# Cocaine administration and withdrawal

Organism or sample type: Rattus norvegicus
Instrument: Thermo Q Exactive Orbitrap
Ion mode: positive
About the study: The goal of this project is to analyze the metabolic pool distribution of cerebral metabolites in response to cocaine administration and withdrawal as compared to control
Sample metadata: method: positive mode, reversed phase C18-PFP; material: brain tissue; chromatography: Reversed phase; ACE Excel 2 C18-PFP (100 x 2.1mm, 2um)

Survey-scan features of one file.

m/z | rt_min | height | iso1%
720.0 | 3.15 | 2.8e5 | -
959.5 | 3.16 | 1.9e5 | 38
520.3 | 3.18 | 3.0e5 | 26
815.8 | 3.18 | 1.3e5 | -
721.9 | 3.19 | 7.7e5 | -
902.0 | 3.19 | 6.1e5 | -
601.7 | 3.19 | 2.4e5 | -
792.1 | 3.19 | 1.3e5 | -
762.8 | 3.20 | 1.9e5 | 63
898.6 | 3.21 | 6.0e5 | -
719.1 | 3.21 | 5.9e5 | -
599.4 | 3.21 | 2.3e5 | 9
96.8 | 3.23 | 2.1e6 | -
102.2 | 3.23 | 4.0e5 | -
223.0 | 3.23 | 2.6e5 | 20
186.1 | 3.23 | 1.7e5 | -
994.7 | 3.24 | 1.7e5 | 32
206.2 | 3.24 | 1.3e5 | -
95.8 | 3.25 | 2.4e5 | -
741.1 | 3.26 | 7.3e5 | 22
564.3 | 3.27 | 2.7e5 | 27
782.5 | 3.30 | 1.6e5 | -
151.2 | 3.31 | 1.7e6 | 17
150.2 | 3.31 | 1.9e5 | -
608.3 | 3.36 | 1.9e5 | 28
760.2 | 3.36 | 1.5e5 | 38
313.2 | 3.36 | 1.2e5 | -
817.7 | 3.37 | 2.5e5 | 15
817.1 | 3.38 | 2.9e5 | 32
95.7 | 3.39 | 2.2e5 | -
204.2 | 3.40 | 2.4e5 | -
247.2 | 3.40 | 1.2e5 | 20
470.0 | 3.41 | 5.1e5 | 22
453.4 | 3.41 | 3.1e5 | 28
475.4 | 3.41 | 1.5e5 | 22
871.3 | 3.41 | 4.9e5 | 9
697.2 | 3.41 | 2.7e5 | -
870.5 | 3.43 | 1.8e5 | -
732.9 | 3.43 | 1.3e5 | -
199.0 | 3.45 | 2.1e6 | 16
361.8 | 3.45 | 4.1e5 | 29
359.9 | 3.45 | 2.7e5 | -
383.9 | 3.45 | 1.6e5 | 24
657.5 | 3.45 | 1.3e5 | 48
181.2 | 3.46 | 7.4e6 | -
198.0 | 3.46 | 7.1e6 | -
182.2 | 3.46 | 2.2e6 | 16
180.3 | 3.46 | 1.2e6 | -
377.5 | 3.46 | 8.5e5 | 35
360.8 | 3.46 | 8.1e5 | -
203.1 | 3.46 | 5.4e5 | -
96.1 | 3.46 | 2.8e5 | -
767.5 | 3.46 | 2.8e5 | 19
382.9 | 3.46 | 2.4e5 | -
596.9 | 3.46 | 2.2e5 | -
594.0 | 3.46 | 1.7e5 | -
597.8 | 3.46 | 1.6e5 | 59
737.5 | 3.46 | 3.8e5 | -
135.2 | 3.46 | 3.4e5 | -
850.0 | 3.46 | 2.7e5 | 15
594.9 | 3.46 | 2.4e5 | -
595.9 | 3.46 | 2.1e5 | -
708.9 | 3.46 | 1.2e5 | 20
197.2 | 3.47 | 9.2e5 | -
737.8 | 3.47 | 2.8e5 | -
250.0 | 3.47 | 1.6e5 | -
186.1 | 3.50 | 1.9e5 | -
357.2 | 3.52 | 1.8e5 | 40
764.7 | 3.55 | 1.3e5 | -
379.3 | 3.59 | 2.0e5 | 38
920.9 | 3.59 | 1.6e5 | -
828.8 | 3.59 | 1.5e5 | 29
920.5 | 3.59 | 1.2e5 | 85
96.0 | 3.63 | 2.7e5 | -
401.3 | 3.65 | 2.8e5 | -
280.3 | 3.65 | 2.0e5 | 18
901.8 | 3.67 | 1.6e5 | -
300.0 | 3.68 | 3.1e5 | 24
168.1 | 3.68 | 2.2e5 | -
150.1 | 3.69 | 5.8e6 | -
151.2 | 3.69 | 1.3e6 | 12
167.0 | 3.69 | 6.9e5 | -
299.0 | 3.69 | 6.7e5 | -
181.9 | 3.69 | 5.7e5 | -
298.3 | 3.69 | 2.1e5 | -
172.1 | 3.69 | 1.6e5 | -
183.0 | 3.69 | 1.4e5 | -
149.3 | 3.70 | 4.8e5 | -
423.3 | 3.71 | 2.7e5 | 11
180.1 | 3.73 | 5.8e5 | -
163.2 | 3.73 | 2.1e5 | -
445.4 | 3.76 | 3.1e5 | -
848.8 | 3.77 | 1.8e5 | -
171.2 | 3.78 | 2.1e6 | 11
243.1 | 3.78 | 3.2e5 | 21
341.0 | 3.78 | 1.7e5 | 24
95.5 | 3.79 | 1.3e5 | -
467.4 | 3.81 | 2.6e5 | -
96.0 | 3.83 | 2.8e5 | -
320.0 | 3.84 | 3.2e5 | 30
318.2 | 3.84 | 1.9e5 | -
318.9 | 3.85 | 7.8e5 | -
301.2 | 3.85 | 4.6e5 | -
602.9 | 3.85 | 4.5e5 | -
603.9 | 3.85 | 3.9e5 | 51
302.2 | 3.85 | 3.3e5 | 34
300.3 | 3.86 | 1.3e5 | -
489.4 | 3.86 | 2.4e5 | -
147.1 | 3.88 | 1.4e5 | -
511.5 | 3.91 | 2.6e5 | -
212.0 | 3.91 | 1.9e5 | -
220.0 | 3.94 | 2.0e5 | 17
533.3 | 3.94 | 1.8e5 | -
366.3 | 3.98 | 6.1e5 | 24
555.5 | 3.98 | 2.3e5 | -
768.4 | 4.00 | 2.5e5 | 27
577.5 | 4.01 | 1.9e5 | 24
957.2 | 4.03 | 1.2e5 | -
599.6 | 4.06 | 2.0e5 | 21
195.9 | 4.07 | 3.2e5 | -
139.2 | 4.08 | 3.2e5 | 14
212.1 | 4.09 | 4.9e5 | -
195.2 | 4.09 | 2.0e5 | -
621.6 | 4.09 | 2.0e5 | 24
213.0 | 4.09 | 1.7e5 | 17
95.8 | 4.11 | 2.2e5 | -
846.0 | 4.11 | 2.0e5 | -
908.9 | 4.11 | 2.2e5 | -
908.4 | 4.12 | 3.7e5 | 58
643.5 | 4.12 | 1.3e5 | 29
874.0 | 4.12 | 1.3e5 | -
981.3 | 4.12 | 1.2e5 | -
811.6 | 4.16 | 2.5e5 | -
806.0 | 4.17 | 2.3e5 | 37
464.5 | 4.17 | 1.7e5 | -
811.3 | 4.17 | 1.2e5 | -
939.5 | 4.19 | 1.6e5 | 62
870.6 | 4.19 | 1.8e5 | 37
869.8 | 4.19 | 1.7e5 | -
932.4 | 4.20 | 5.2e5 | 64
870.2 | 4.20 | 3.3e5 | -
864.6 | 4.20 | 2.5e5 | 29
479.2 | 4.20 | 1.6e5 | -
872.4 | 4.20 | 1.3e5 | 43
932.9 | 4.21 | 6.6e5 | -
937.8 | 4.21 | 1.3e5 | -
999.6 | 4.22 | 1.6e5 | -
493.8 | 4.22 | 1.6e5 | -
95.5 | 4.23 | 1.6e5 | -
508.6 | 4.24 | 2.0e5 | -
917.0 | 4.26 | 1.8e5 | -
523.4 | 4.27 | 1.7e5 | -
966.7 | 4.27 | 5.0e5 | -
972.2 | 4.27 | 3.9e5 | 39
977.5 | 4.27 | 3.7e5 | -
198.1 | 4.27 | 1.7e5 | -
978.1 | 4.28 | 2.0e5 | 94
971.6 | 4.28 | 1.8e5 | -
966.0 | 4.29 | 1.6e5 | -
537.9 | 4.30 | 2.3e5 | -
552.5 | 4.32 | 2.2e5 | -
567.3 | 4.33 | 2.2e5 | -
582.0 | 4.35 | 1.7e5 | -
982.3 | 4.37 | 2.0e5 | -
909.0 | 4.37 | 1.8e5 | 30
920.9 | 4.37 | 1.5e5 | 93
920.2 | 4.37 | 2.8e5 | 21
914.7 | 4.37 | 2.5e5 | 48
596.9 | 4.37 | 1.4e5 | 27
611.3 | 4.39 | 1.3e5 | -
90.1 | 4.41 | 3.6e5 | -
976.5 | 4.43 | 1.4e5 | -
971.0 | 4.43 | 1.2e5 | 34
198.9 | 4.45 | 1.7e5 | -
242.0 | 4.47 | 1.7e6 | 17
225.2 | 4.47 | 8.2e5 | -
256.3 | 4.47 | 3.4e5 | -
871.3 | 4.47 | 1.7e5 | 29
465.5 | 4.47 | 1.3e5 | -
797.9 | 4.48 | 1.4e5 | -
226.1 | 4.48 | 9.6e5 | -
227.1 | 4.48 | 3.1e5 | 16
209.2 | 4.48 | 3.1e5 | -
199.2 | 4.49 | 3.3e5 | 22
322.2 | 4.50 | 1.8e5 | 20
889.7 | 4.55 | 1.3e5 | 22
408.3 | 4.56 | 3.1e5 | 23
95.6 | 4.60 | 1.7e5 | -
256.0 | 4.69 | 3.9e5 | 19
239.2 | 4.69 | 1.7e5 | 18
158.2 | 4.71 | 5.2e5 | 11
396.1 | 4.73 | 2.2e5 | 13
279.2 | 4.76 | 1.8e5 | 27
980.0 | 4.81 | 1.9e5 | -
952.5 | 4.81 | 1.6e5 | 57
960.8 | 4.81 | 1.2e5 | 59
947.0 | 4.82 | 1.6e5 | -
984.5 | 4.82 | 1.5e5 | 22
989.1 | 4.82 | 1.5e5 | 36
970.1 | 4.82 | 1.3e5 | -
973.3 | 4.82 | 1.3e5 | 20
905.8 | 4.83 | 1.3e5 | -
225.3 | 4.85 | 4.6e5 | 15
95.5 | 4.91 | 1.3e5 | -
209.2 | 4.94 | 5.1e5 | 15
468.1 | 4.97 | 2.7e5 | 27
306.1 | 5.05 | 4.8e6 | 18
289.0 | 5.05 | 7.8e5 | 19
311.3 | 5.05 | 5.1e5 | 17
217.0 | 5.05 | 1.5e5 | 22
288.4 | 5.06 | 2.9e5 | -
540.2 | 5.09 | 3.3e5 | 24
341.9 | 5.09 | 3.0e5 | 21
96.1 | 5.09 | 2.2e5 | -
165.0 | 5.09 | 1.4e5 | -
246.1 | 5.11 | 1.9e5 | 22
324.4 | 5.14 | 1.3e6 | 24
323.4 | 5.14 | 2.0e5 | -
346.3 | 5.14 | 1.5e5 | -
196.8 | 5.14 | 1.4e5 | -
332.1 | 5.16 | 2.4e5 | 23
337.3 | 5.16 | 1.4e5 | -
612.3 | 5.17 | 1.3e5 | 39
378.2 | 5.23 | 1.4e7 | 21
361.1 | 5.23 | 3.4e6 | 22
383.4 | 5.23 | 1.5e6 | 20
279.1 | 5.23 | 3.2e5 | 21
330.0 | 5.23 | 2.6e5 | 28
313.1 | 5.23 | 1.3e5 | -
329.4 | 5.23 | 1.3e5 | -
335.2 | 5.24 | 1.3e5 | 33
334.1 | 5.25 | 1.5e5 | -
272.0 | 5.25 | 1.3e5 | -
87.1 | 5.29 | 4.6e5 | 8
206.2 | 5.31 | 1.5e5 | -
290.1 | 5.31 | 1.3e5 | 30
450.2 | 5.36 | 1.6e7 | 23
433.1 | 5.36 | 4.6e6 | 22
455.4 | 5.36 | 3.3e6 | 26
492.1 | 5.36 | 2.3e5 | 42
522.1 | 5.36 | 1.9e5 | 38
533.4 | 5.36 | 1.3e5 | -
236.4 | 5.36 | 1.2e5 | -
394.2 | 5.45 | 1.6e5 | 28
522.3 | 5.46 | 1.4e7 | 28
505.2 | 5.46 | 3.0e6 | 28
527.5 | 5.46 | 3.0e6 | 31
564.1 | 5.46 | 2.0e5 | 34
605.6 | 5.46 | 1.6e5 | -
281.3 | 5.46 | 1.4e5 | -
272.4 | 5.46 | 1.2e5 | 29
370.3 | 5.47 | 2.1e5 | 23
346.2 | 5.51 | 1.4e5 | 25
396.2 | 5.53 | 4.0e5 | 33
401.4 | 5.53 | 1.5e5 | 32
636.2 | 5.54 | 1.8e5 | 36
594.3 | 5.54 | 1.1e7 | 31
599.5 | 5.54 | 2.2e6 | 33
577.3 | 5.54 | 1.2e6 | 35
480.3 | 5.54 | 2.1e5 | 36
576.6 | 5.55 | 2.6e5 | -
372.2 | 5.56 | 3.7e5 | 21
377.4 | 5.56 | 1.3e5 | -
666.4 | 5.63 | 4.9e6 | 37
671.6 | 5.63 | 1.5e6 | 40
649.2 | 5.63 | 5.5e5 | 37
343.0 | 5.63 | 1.3e5 | -
348.1 | 5.64 | 2.4e5 | 33
374.1 | 5.68 | 7.3e5 | 21
379.4 | 5.68 | 2.6e5 | -
738.4 | 5.73 | 1.1e6 | 41
378.3 | 5.73 | 2.6e5 | -
743.7 | 5.73 | 1.8e5 | 56
380.7 | 5.73 | 1.3e5 | -
160.9 | 5.79 | 1.9e5 | -
691.2 | 5.79 | 1.3e5 | -
820.4 | 5.80 | 1.8e5 | -
810.4 | 5.82 | 2.1e5 | 50
414.4 | 5.82 | 1.4e5 | 20
690.1 | 5.83 | 2.9e5 | -
369.4 | 5.84 | 1.8e5 | 40
391.1 | 5.85 | 1.6e5 | 37
381.4 | 5.86 | 2.7e5 | 26
371.1 | 5.86 | 1.7e5 | -
738.6 | 5.86 | 1.5e5 | -
376.1 | 5.86 | 6.3e5 | 27
388.1 | 5.86 | 1.8e5 | 27
359.2 | 5.86 | 1.2e5 | 33
417.4 | 5.92 | 6.4e5 | 27
810.2 | 5.93 | 2.4e6 | -
410.3 | 5.93 | 1.7e5 | -
805.2 | 5.94 | 1.3e7 | -
811.0 | 5.94 | 1.1e7 | 41
395.1 | 5.94 | 9.8e6 | 24
806.9 | 5.94 | 4.9e6 | -
603.6 | 5.94 | 1.5e5 | -
412.9 | 5.94 | 1.2e5 | -
804.8 | 5.95 | 1.3e7 | -
802.6 | 5.95 | 1.9e5 | -
619.3 | 5.95 | 1.7e5 | -
621.2 | 5.96 | 4.9e5 | 34
620.4 | 5.96 | 4.7e5 | -
411.6 | 5.96 | 1.2e6 | -
454.0 | 5.96 | 3.8e5 | -
439.1 | 5.96 | 1.3e5 | -
623.4 | 5.97 | 2.0e5 | -
624.5 | 5.97 | 1.5e5 | -
96.9 | 6.00 | 3.2e5 | -
208.7 | 6.00 | 3.8e5 | -
332.8 | 6.00 | 2.1e5 | 25
204.1 | 6.01 | 2.8e5 | -
176.1 | 6.01 | 1.6e5 | -
174.9 | 6.02 | 6.8e5 | -
326.7 | 6.02 | 5.5e5 | -
330.8 | 6.02 | 4.8e5 | 26
288.7 | 6.02 | 2.1e5 | -
200.9 | 6.02 | 2.0e5 | -
328.1 | 6.02 | 1.4e5 | -
204.8 | 6.02 | 1.1e6 | 20
173.0 | 6.02 | 1.1e6 | -
206.7 | 6.02 | 7.2e5 | -
328.7 | 6.02 | 6.2e5 | 34
198.8 | 6.02 | 4.3e5 | -
177.0 | 6.02 | 3.9e5 | -
282.6 | 6.02 | 3.1e5 | 14
161.0 | 6.02 | 3.0e5 | -
207.9 | 6.02 | 2.3e5 | -
256.9 | 6.02 | 2.0e5 | 16
268.7 | 6.02 | 1.9e5 | -
820.4 | 6.09 | 1.7e5 | 62
96.8 | 6.10 | 4.0e5 | -
608.3 | 6.10 | 1.4e5 | 44
690.1 | 6.19 | 6.3e5 | 48
369.4 | 6.20 | 1.7e5 | 40
689.4 | 6.20 | 1.6e5 | -
846.5 | 6.22 | 1.5e5 | 59
186.9 | 6.23 | 3.2e5 | -
87.2 | 6.24 | 3.1e5 | 9
181.0 | 6.25 | 6.4e5 | -
173.0 | 6.25 | 3.2e5 | -
139.1 | 6.25 | 2.8e5 | -
153.1 | 6.25 | 1.7e5 | -
208.7 | 6.25 | 1.7e5 | -
204.7 | 6.26 | 3.6e5 | -
206.7 | 6.26 | 2.4e5 | -
175.0 | 6.26 | 1.3e5 | -
125.1 | 6.27 | 1.8e5 | 10
180.3 | 6.28 | 2.0e5 | -
198.0 | 6.28 | 1.4e5 | -
182.0 | 6.28 | 4.1e5 | -
195.2 | 6.28 | 3.3e5 | -
90.2 | 6.28 | 1.8e5 | -
164.2 | 6.31 | 1.5e5 | -
195.8 | 6.32 | 2.0e6 | 15
193.9 | 6.32 | 1.7e5 | -
96.9 | 6.33 | 1.3e6 | 4
96.0 | 6.34 | 1.9e5 | -
165.0 | 6.39 | 2.6e5 | -
195.2 | 6.45 | 2.7e5 | -
209.8 | 6.64 | 1.9e5 | -
